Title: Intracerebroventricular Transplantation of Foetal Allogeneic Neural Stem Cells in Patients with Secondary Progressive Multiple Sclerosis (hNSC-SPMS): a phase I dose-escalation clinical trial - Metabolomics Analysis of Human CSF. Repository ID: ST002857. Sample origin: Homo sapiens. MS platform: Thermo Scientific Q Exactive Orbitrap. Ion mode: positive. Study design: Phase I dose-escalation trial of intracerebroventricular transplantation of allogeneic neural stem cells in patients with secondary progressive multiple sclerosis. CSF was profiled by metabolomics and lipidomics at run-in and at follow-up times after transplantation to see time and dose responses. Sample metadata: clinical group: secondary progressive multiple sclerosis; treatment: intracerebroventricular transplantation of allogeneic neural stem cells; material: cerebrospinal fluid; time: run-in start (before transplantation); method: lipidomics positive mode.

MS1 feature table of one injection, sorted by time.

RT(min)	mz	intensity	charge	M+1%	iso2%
2.62	853.228	4.0e4	-	-	-
2.64	688.161	2.7e5	1	59	26
2.64	672.218	3.8e4	-	-	-
2.64	337.075	2.8e4	-	-	-
2.66	595.157	9.8e4	-	-	-
2.66	669.154	9.6e4	1	57	43
2.66	647.165	8.7e4	-	-	-
2.66	758.569	7.7e4	1	39	-
2.66	782.569	6.1e4	-	-	-
2.66	312.326	5.3e4	-	-	-
2.66	154.120	2.2e4	-	-	-
2.66	671.244	2.1e4	-	-	-
2.68	321.315	1.3e5	-	-	-
2.68	368.425	4.3e4	-	-	-
2.68	273.167	2.5e4	-	-	-
2.68	441.297	2.3e4	-	-	-
2.71	781.189	1.2e5	-	-	-
2.71	782.189	1.0e5	1	57	38
2.71	797.162	5.1e4	-	-	-
2.71	741.194	4.7e4	-	-	-
2.73	419.316	1.1e5	1	30	-
2.73	780.190	8.6e4	-	-	-
2.73	250.178	2.1e4	-	-	-
2.73	392.109	1.8e4	-	-	-
2.75	614.164	3.4e4	-	-	-
2.75	261.131	2.2e4	-	-	-
2.77	366.373	1.1e5	1	26	-
2.77	803.206	5.7e4	1	59	-
2.77	745.153	5.1e4	1	55	47
2.77	433.332	3.5e4	-	-	-
2.77	598.200	2.0e4	-	-	-
2.79	767.136	2.6e4	-	-	-
2.79	583.208	2.1e4	-	-	-
2.81	891.278	2.8e5	1	79	65
2.81	850.251	2.2e5	1	75	54
2.81	717.230	2.1e5	1	65	27
2.81	757.256	1.9e5	1	62	41
2.81	711.494	3.1e4	-	-	-
2.81	519.344	2.0e4	-	-	-
2.84	953.224	4.0e4	1	86	61
2.84	913.198	3.6e4	1	88	-
2.84	912.197	3.2e4	-	-	-
2.84	133.142	2.0e4	-	-	-
2.86	447.347	1.6e5	1	32	-
2.86	505.401	4.1e4	-	-	-
2.86	340.358	3.2e4	-	-	-
2.86	469.329	2.9e4	-	-	-
2.86	614.483	1.5e4	-	-	-
2.88	473.265	5.5e4	-	-	-
2.88	461.362	2.3e4	-	-	-
2.88	425.363	2.2e4	-	-	-
2.90	686.184	5.6e4	-	-	-
2.90	685.185	4.3e4	-	-	-
2.92	721.507	2.0e5	1	47	-
2.92	595.137	9.2e4	-	-	-
2.92	750.559	6.9e4	1	47	-
2.92	707.169	3.5e4	1	67	-
2.92	680.481	3.4e4	-	-	-
2.92	655.195	2.7e4	-	-	-
2.92	166.052	2.5e4	-	-	-
2.92	206.028	2.3e4	-	-	-
2.92	668.177	2.2e4	-	-	-
2.92	579.106	2.2e4	-	-	-
2.92	401.076	1.7e4	-	-	-
2.95	512.504	3.4e4	-	-	-
2.95	268.978	1.9e4	-	-	-
2.95	331.107	1.3e4	-	-	-
2.97	354.285	1.6e5	-	-	-
2.97	782.570	9.2e4	1	45	30
2.97	171.149	8.2e4	-	-	-
2.97	171.138	3.1e4	-	-	-
2.97	269.248	2.8e4	-	-	-
2.97	551.633	2.5e4	-	-	-
2.97	211.144	2.4e4	-	-	-
2.97	279.232	2.3e4	-	-	-
2.97	169.134	2.2e4	-	-	-
2.97	853.230	2.1e4	-	-	-
2.97	341.017	1.5e4	-	-	-
2.99	758.569	9.0e4	1	49	-
2.99	399.347	4.8e4	-	-	-
2.99	269.211	4.7e4	-	-	-
2.99	173.129	4.6e4	-	-	-
2.99	203.093	3.6e4	-	-	-
2.99	206.175	3.0e4	-	-	-
2.99	300.024	2.9e4	-	-	-
2.99	297.243	2.5e4	-	-	-
2.99	271.227	2.4e4	-	-	-
2.99	299.258	2.0e4	-	-	-
2.99	155.118	2.0e4	-	-	-
2.99	227.056	1.8e4	-	-	-
2.99	157.097	1.8e4	-	-	-
2.99	338.968	1.7e4	-	-	-
2.99	146.118	1.5e4	-	-	-
3.01	158.013	9.9e4	-	-	-
3.01	246.137	9.8e4	-	-	-
3.01	185.086	6.3e4	-	-	-
3.01	195.054	4.0e4	-	-	-
3.01	394.346	3.6e4	-	-	-
3.01	368.071	2.2e4	-	-	-
3.01	153.102	2.0e4	-	-	-
